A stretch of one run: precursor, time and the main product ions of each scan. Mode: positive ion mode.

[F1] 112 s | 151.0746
strong (>30%): 123.0811 151.0735
medium (5-30%): 74.9793 91.0657 107.0871 109.0914 110.0703 116.0010 122.0211 124.0856 131.0033 132.0443 133.0606 135.0808 140.0569 149.0546

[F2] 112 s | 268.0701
strong (>30%): 111.0806 131.0862 139.0736 149.0653 152.9802 153.0494 158.0650 169.1147 173.0860 179.1016 209.0794 209.1170 210.0809 217.0662 223.1393 234.9883 239.0916 249.1110 249.1515 251.1165 266.1075
medium (5-30%): 198.0510 207.0994 243.1348

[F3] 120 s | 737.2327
strong (>30%): 498.1498 498.6514
medium (5-30%): 185.0798 209.0801 259.0660 268.0757 499.1526 500.1479 501.1654 517.1187 535.1292
weak (<5%): 153.0963 171.0967 185.0401 186.0847 195.1093 202.0417 207.0610 211.0551 219.0144 243.0170 256.1873 277.0739 295.0700 298.0334 365.1306 387.1090 403.0832 473.1337 487.1332 490.1882 499.2052 499.6573 536.1378 735.2261 737.2341

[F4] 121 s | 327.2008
strong (>30%): 89.0593 133.0853 177.1109 327.2039
medium (5-30%): 134.0904 178.1128 183.0627 185.0791 193.1599 201.0759 239.1466 283.1739 311.1351 325.1656
weak (<5%): 85.0183 99.0527 107.0692 115.0428 141.0536 148.0761 169.0529 181.0942 184.0757 206.0322 232.0254 234.0952 237.0653 237.0904 259.0751 260.2534 263.0101 264.1227 308.2373 309.1929 316.0802 325.1244

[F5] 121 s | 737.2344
strong (>30%): 498.1500
medium (5-30%): 185.0813 243.1558 259.0643 303.0404 317.1299 351.1059 406.1127 453.1394 499.1494 499.6509 500.1540 501.1628 502.1728 517.1214 535.1349
weak (<5%): 82.1176 145.0461 153.0565 159.0528 167.0713 170.0534 179.0786 186.0837 206.0353 211.0533 260.0978 261.1693 268.0695 283.0125 373.1144 397.1390 403.0883 454.1176 498.7011 517.1773

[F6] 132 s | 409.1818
strong (>30%): 407.1916 409.1870
medium (5-30%): 184.0718 252.0801 302.1055 307.0167 365.1272 391.1911
weak (<5%): 93.0708 146.1081 164.0492 167.0676 175.0945 186.1113 189.0423 195.0937 196.0762 219.0636 222.9912 223.0890 225.1026 234.0978 235.0180 239.0177 260.1310 261.1765 267.0582 276.1467 294.0956 322.1545 327.0896 361.1813 365.2247 368.2150 375.1517 397.0904

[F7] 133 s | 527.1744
strong (>30%): 281.1367 283.1507 527.1761
medium (5-30%): 156.0123 249.1080 257.1322 265.1439 267.1279 267.1588 268.1178 269.1348 271.0290 465.1695 525.2414
weak (<5%): 157.0522 206.0503 220.0731 227.0936 232.1321 254.1430 265.1093 266.1484 268.1687 275.1953 276.0817 281.1015 284.1575 295.1123 295.1527 321.1306 337.7094 383.1137 446.1542 491.4831 512.1656 525.1702

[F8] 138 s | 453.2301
strong (>30%): 435.2159 453.2300
medium (5-30%): 167.0697 251.1263 409.1730 436.2177 451.2224
weak (<5%): 83.0488 114.0938 158.0601 163.0459 171.1005 175.0994 179.1026 181.0848 203.0338 205.0373 209.0767 235.1129 237.1120 246.0307 261.0575 267.1710 269.1088 269.1359 293.1080 300.1212 301.0764 329.1746 341.7418 345.1514 365.1470 366.0836 403.1382 404.1523 451.2669

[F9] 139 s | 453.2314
strong (>30%): 453.2325
medium (5-30%): 225.1079 227.0926 251.1195 267.1187 267.1548 273.0730 435.2202 436.2263 451.2137
weak (<5%): 132.0925 135.0762 137.0639 137.0934 174.9707 177.1284 186.1529 188.1140 193.0779 194.0855 206.0782 221.1145 253.1399 264.1343 273.0989 273.1248 281.1009 297.0775 318.2332 327.1651 336.1485 372.6674 377.0928 383.1643 423.0786 433.2477

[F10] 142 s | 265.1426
strong (>30%): 265.1450
medium (5-30%): 95.0492 111.0415 131.0854 147.0783 157.0639 159.0795 159.1099 172.1307 187.1120 189.1158 193.0922 221.1624 249.1194
weak (<5%): 89.0608 119.0822 128.0591 131.0481 144.0622 145.0658 158.0577 161.0947 177.1165 189.0128 189.0562 190.0876 201.1311 203.0723 207.0728 207.1013 219.0735 230.1416 231.0888 231.1379 247.1322 263.0841

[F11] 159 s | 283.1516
strong (>30%): 123.0404 283.1523
medium (5-30%): 80.0246 99.0432 101.0605 121.0289 124.0462 155.1087 167.0666 183.1023 189.0940 194.0879 207.1015 225.1111 247.1317 265.1416 267.1180 267.1641 273.1028 281.1328
weak (<5%): 107.0847 109.0632 109.0982 110.0649 139.0383 159.1148 163.1124 173.0938 183.0706 185.0737 205.1210 223.0960 235.1396 239.1586 259.0841 281.1705

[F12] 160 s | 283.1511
strong (>30%): 123.0420 283.1505
medium (5-30%): 83.0482 85.0309 99.0419 123.1141 124.0434 125.0565 137.0601 141.0604 149.0968 155.1047 167.0672 179.0780 183.1020 205.1221 207.0964 225.1075 247.1310 251.1285 263.1255 265.1424 281.1422
weak (<5%): 81.0671 121.1018 140.0795 141.1175 157.0477 163.1281 185.0488 188.0886 195.0987 223.1431 225.0859 233.0568 267.1534

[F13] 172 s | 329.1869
strong (>30%): 89.0603 144.0742 166.0852 237.0903 275.1056 311.1278 312.1298
medium (5-30%): 80.0551 133.0838 137.0611 155.1041 165.0747 177.1095 181.0535 183.0756 188.1023 189.1230 191.0813 199.0763 209.0936 210.1208 211.0729 219.0778 225.0850 238.0915 241.0813 242.0855 247.1052 251.1050 275.1997 291.1962 294.1256 311.0855 327.1447 327.1826 327.2151

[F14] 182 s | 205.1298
strong (>30%): 205.1282
medium (5-30%): 93.0699 111.0434 125.0550 131.0824 147.0419 155.0581 159.0463 159.1077 161.0949 173.0614 176.0767 178.1189 184.0775 190.0668 190.1640 193.0782 194.0592 194.0773 196.1046

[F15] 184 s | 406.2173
strong (>30%): 406.2182
medium (5-30%): 133.0837 403.7151
weak (<5%): 89.0594 90.0630 102.0686 109.0614 121.1001 144.0774 178.1091 179.0688 188.1019 192.0788 201.0934 205.1218 210.1209 217.0880 232.1323 244.0889 254.1474 294.0820 329.1018 335.1667 361.8400 362.1460 365.2208 389.2239 391.1956 391.2306 395.2223 403.2285 404.1548 404.2064 404.7103

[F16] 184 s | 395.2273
strong (>30%): 89.0606 133.0850 144.0762 166.0911 177.1100 188.1039 393.2231
medium (5-30%): 87.0457 95.0458 124.0835 125.0567 135.0824 143.1082 153.0853 155.0976 159.1152 163.0786 167.0927 167.1098 173.0860 175.0778 184.0362 193.0852 195.1044 209.1237 210.1147 221.1363 223.1504 232.1304 243.1309 277.1046 283.1638 303.1387 361.2352 377.2659 379.2584

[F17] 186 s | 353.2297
strong (>30%): 351.1774 353.2290
medium (5-30%): 237.1080 335.2173 351.1434 351.2131
weak (<5%): 105.0685 119.0837 128.0409 137.0597 165.0849 173.0995 183.1006 199.1487 205.1100 211.1340 218.1879 231.1467 237.1698 262.1196 269.1821 276.1551 279.1218 293.1399 295.1579 306.1187 307.1972 317.1814 325.1150 333.2051 334.2077 335.1442 335.1804 336.2201 337.1245 337.2000

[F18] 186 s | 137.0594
strong (>30%): 137.0594
medium (5-30%): 122.0374

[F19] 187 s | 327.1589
strong (>30%): 137.0587 163.0769 295.1342 325.1967 327.1604
medium (5-30%): 131.0502 133.0652 145.0618 151.0758 164.0825 175.0742 177.0924 207.1403 273.1828 291.1959 296.1326 307.1942
weak (<5%): 95.0871 121.1035 122.0357 125.0617 138.0595 146.0956 149.0905 151.1094 153.0904 181.1250 189.0845 215.1330 233.1514 281.1739 289.1782 291.1509 309.1682 309.2029 325.1238

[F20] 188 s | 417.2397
strong (>30%): 89.0603 167.0696
medium (5-30%): 117.0709 133.0854 144.0748 166.0894 168.0756 173.0599 177.1132 181.0511 188.1047 205.0843 232.1303 233.0801 315.1123 387.1470
weak (<5%): 90.0642 97.0652 103.0430 125.0959 167.1077 174.0658 191.0663 195.1141 199.1210 210.1257 221.0742 257.1036 295.1530 361.2445 365.2281 397.2203 403.1705 407.2450 415.1905 415.2358

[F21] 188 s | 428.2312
strong (>30%): 428.2309
medium (5-30%): 133.0877 425.7238 426.2288
weak (<5%): 87.0450 89.0584 95.0488 99.0462 107.0608 133.0558 135.0787 144.0781 153.0889 166.0904 173.0702 177.0845 177.1090 179.1068 188.1019 197.1229 205.1210 207.1019 223.1319 228.1120 251.0852 251.1642 307.1599 327.1567 363.1447 373.2356 375.2664 410.1701 411.2468 417.2424 425.2611 426.2903

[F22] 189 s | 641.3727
strong (>30%): 641.3718
medium (5-30%): 184.0744 325.1996 337.1966 353.2285 639.3140 639.3544
weak (<5%): 139.1179 194.1082 207.1402 247.0719 260.0612 293.1280 311.1339 313.1028 323.1450 323.1869 339.1768 351.1771 353.1886 365.1728 367.2105 381.1948 399.1384 426.7272 468.1754 480.2458 481.2108 483.2333 485.2462 512.2090 539.2659 597.3037 624.3588 625.3373 638.3267

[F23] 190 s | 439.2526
strong (>30%): 89.0599 133.0851 144.0755 166.0909 177.1149 188.1047 437.2521
medium (5-30%): 87.0460 102.0669 117.0673 155.0992 175.0920 184.0705 189.1267 210.1167 217.1074 221.1366 232.1275 239.1259 240.1672 243.1518 248.0871 265.1773 283.1703 325.1094 353.2106 365.1806 385.1468 419.2449 421.2251 428.2605 428.7579 437.1540 437.2153

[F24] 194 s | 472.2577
strong (>30%): 472.2552
medium (5-30%): 89.0586 144.0766 188.1014 232.1296 469.2460 469.2777 469.7483 470.2570
weak (<5%): 95.0896 101.0659 102.0958 127.0648 133.0833 140.1060 147.0763 149.0975 175.0966 177.1126 187.0350 191.1296 199.0764 221.1360 251.1304 255.1522 283.1178 301.0652 325.1412 326.1452 369.1938 434.2996 439.2445 447.7280 456.2537 461.2619 461.7668

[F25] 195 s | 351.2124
strong (>30%): 351.2144
medium (5-30%): 235.0948 293.1725 333.2028 349.2008
weak (<5%): 93.0684 99.0796 101.0607 108.0913 119.0843 121.0830 131.0883 133.0880 137.0560 166.0756 167.0708 169.1017 181.0533 183.0820 191.0678 205.1207 209.0797 221.1320 233.1104 236.0965 238.1266 269.1404 271.0844 281.1341 291.1202 293.1313 331.2693 334.1371 334.2025 335.2039 349.1549

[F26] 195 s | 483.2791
strong (>30%): 89.0594 133.0851 166.0894 177.1130 188.1014 210.1165
medium (5-30%): 87.0451 102.0645 131.0716 134.0890 144.0756 155.1023 175.1005 178.1116 199.1230 219.1244 221.1381 222.1384 232.1323 243.1498 265.1646 283.1766 309.1901 481.2403
weak (<5%): 117.0917 124.0822 208.1226 211.1194 225.1440 241.1238 261.1265 281.1307

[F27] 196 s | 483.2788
strong (>30%): 89.0604 133.0852 144.0773 166.0893 177.1136 188.1025 210.1153 221.1391
medium (5-30%): 80.0544 90.0609 99.0426 102.0698 107.0725 121.1003 155.0965 177.0867 178.1107 189.1028 199.1244 231.1217 232.1288 243.1500 254.1444 265.1660 276.1595 309.1999 371.2139 461.2645 480.2654 481.1995 481.2815
weak (<5%): 157.0828 249.1434 283.1660 347.1840

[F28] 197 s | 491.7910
strong (>30%): 89.0586 133.0799 166.0892 177.1134 254.1424 483.2787
medium (5-30%): 144.0773 156.1012 157.0850 159.0907 177.0882 188.1039 210.1115 219.0979 232.1303 240.1135 241.1541 249.1391 250.1538 255.1428 264.0846 265.1348 265.1589 266.1398 267.1552 277.0965 277.1364 279.1548 287.1215 390.0382 451.2148 476.2581 483.7780 489.1796 489.2418 490.2123

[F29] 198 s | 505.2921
strong (>30%): 89.0603 133.0861 166.0894 177.1112 188.1026 210.1144 232.1294
medium (5-30%): 80.0571 134.0873 144.0776 155.0988 175.0943 199.1245 221.1371 223.1284 243.1498 254.1418 265.1652 276.1560 277.1433 505.2933
weak (<5%): 165.0695 211.1666 309.1941 479.2473 494.3087 502.2681 503.2135 503.2506

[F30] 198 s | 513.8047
strong (>30%): 89.0595 133.0867 177.1135 188.1022 210.1156 211.1698 232.1286 505.2964 505.7942 511.2752 511.3259
medium (5-30%): 87.0453 90.0645 166.0922 167.0660 179.0701 209.1523 219.1242 221.1384 222.1275 233.0665 254.1439 265.1673 281.1343 298.1725 309.1819 367.1898 491.2743 503.3160 506.2956 512.2545 512.2990

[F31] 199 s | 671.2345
strong (>30%): 181.0497
medium (5-30%): 182.0539 199.0607 311.1284 325.0917 343.1035 344.1069
weak (<5%): 86.0976 140.0452 145.1005 151.0400 155.0692 183.0516 184.0733 211.0775 212.0753 241.0820 277.1482 283.0833 295.0602 312.1269 318.1435 326.0769 347.1756 351.2177 367.2105 389.1949 405.1789 415.2235 461.7103 509.2411 533.7145 669.2353 669.2946 669.3416 669.3803

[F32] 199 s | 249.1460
strong (>30%): 249.1456
medium (5-30%): 95.0523
weak (<5%): 81.0701 83.0489 96.0887 99.0420 117.0610 119.0900 127.1116 137.0303 139.0711 143.0026 143.0885 150.0637 153.0893 155.1128 157.1094 159.1146 161.0484 163.1160 163.1329 166.1600 176.0061 183.9998 187.0345 191.1397 195.0663 209.0521 212.1073 213.1251 215.1019 227.0919 229.1472 230.1022 231.1712 233.1631

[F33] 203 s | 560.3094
strong (>30%): 560.3084
medium (5-30%): 133.0862 557.2942 557.8313
weak (<5%): 89.0625 125.0920 144.0777 177.1144 178.1161 188.1017 210.1150 211.1735 217.0776 232.1274 254.1448 276.1544 277.0966 277.1385 298.1768 309.1756 320.1798 321.1626 335.1842 342.1981 394.2152 438.2411 549.3213 549.8323 550.8188 558.3232

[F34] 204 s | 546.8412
strong (>30%): 89.0604 133.0860 144.0769 177.1125 188.1019 210.1163
medium (5-30%): 107.0715 111.0779 124.0808 143.0551 155.0978 166.0898 167.1052 176.0755 181.0469 183.1029 183.1424 199.1268 221.1366 222.1421 232.1288 243.1543 247.1281 254.1388 263.0737 265.1732 267.1547 276.1519 406.7267 416.2932 429.2233 511.2174 544.2662 545.2281 545.2834 546.8430

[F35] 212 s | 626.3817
strong (>30%): 133.0858 623.0328 624.0335
medium (5-30%): 89.0604 102.0691 155.0982 175.0961 177.1111 184.0724 199.1252 221.1373 243.1496 265.1625 622.0323 623.3258 624.3401
weak (<5%): 87.0440 124.0799 131.0713 134.0880 146.0939 167.0713 168.1042 178.1175 190.1190 227.9259 245.9361 266.1679 267.9384 289.9400 309.1830 441.2672 455.2393 478.9965 541.0057 623.8762

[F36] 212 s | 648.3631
strong (>30%): 648.3625
medium (5-30%): 89.0607 133.0867 177.1116 199.1250 221.1347 243.1501 637.8665 645.3517 645.8800 646.3849
weak (<5%): 87.0445 90.0643 102.0671 103.0379 117.0896 124.0806 131.0719 155.1029 175.0968 190.1162 210.1121 219.1346 239.1425 265.1609 276.1523 298.6718 307.1163 309.1936 349.1943 403.2222 637.3679 638.3782 646.8602

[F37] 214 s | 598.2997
strong (>30%): 184.0736 598.2994
medium (5-30%): 185.0753 595.3513
weak (<5%): 86.0953 95.0493 123.0664 124.9987 125.0963 133.0945 145.1025 151.0754 155.1051 167.0657 168.1108 181.0491 183.0814 186.0807 203.1058 209.1232 245.0700 259.1213 292.1733 309.1164 325.0970 342.0027 351.2160 353.1933 358.2182 359.1801 377.7083 423.2080 425.1217 566.2952 595.2750 596.3428

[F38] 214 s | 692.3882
strong (>30%): 692.3884
medium (5-30%): 351.2148 681.3986 681.9009 689.3817 689.9085 690.4066
weak (<5%): 89.0612 133.0877 144.0767 177.1125 188.1016 197.0940 210.1140 233.0687 254.1446 276.1582 283.1919 311.1946 335.1849 337.1957 349.2021 351.1745 352.2162 363.1762 365.1943 393.2118 395.2387 659.3862 682.3910 689.3203 690.3315

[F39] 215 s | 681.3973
strong (>30%): 89.0592 133.0850 177.1122 221.1388 232.1255 254.1404 351.2121 679.2370 681.3893
medium (5-30%): 134.0884 144.0749 155.0979 166.0894 175.0950 178.1197 188.1029 210.1161 239.1482 243.1513 276.1538 295.6906 331.1634 335.1871 337.1994 352.2154 365.1962 367.2085 405.2343 479.2437 677.8697 678.3672 678.8604 679.3688 679.4231

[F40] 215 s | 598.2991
strong (>30%): 184.0724 598.2985
medium (5-30%): 125.0000 185.0732 595.3506 596.3482
weak (<5%): 86.0960 109.1002 162.1239 180.0818 181.0472 184.0162 187.1304 189.0388 189.0889 237.0835 242.1209 283.0836 299.1075 314.0854 322.1746 335.1795 349.1952 373.1275 373.1812 377.1154 397.2083 422.2574 425.1782 467.2510 529.3018 537.3066 563.3647 595.2646 596.2681 596.3044
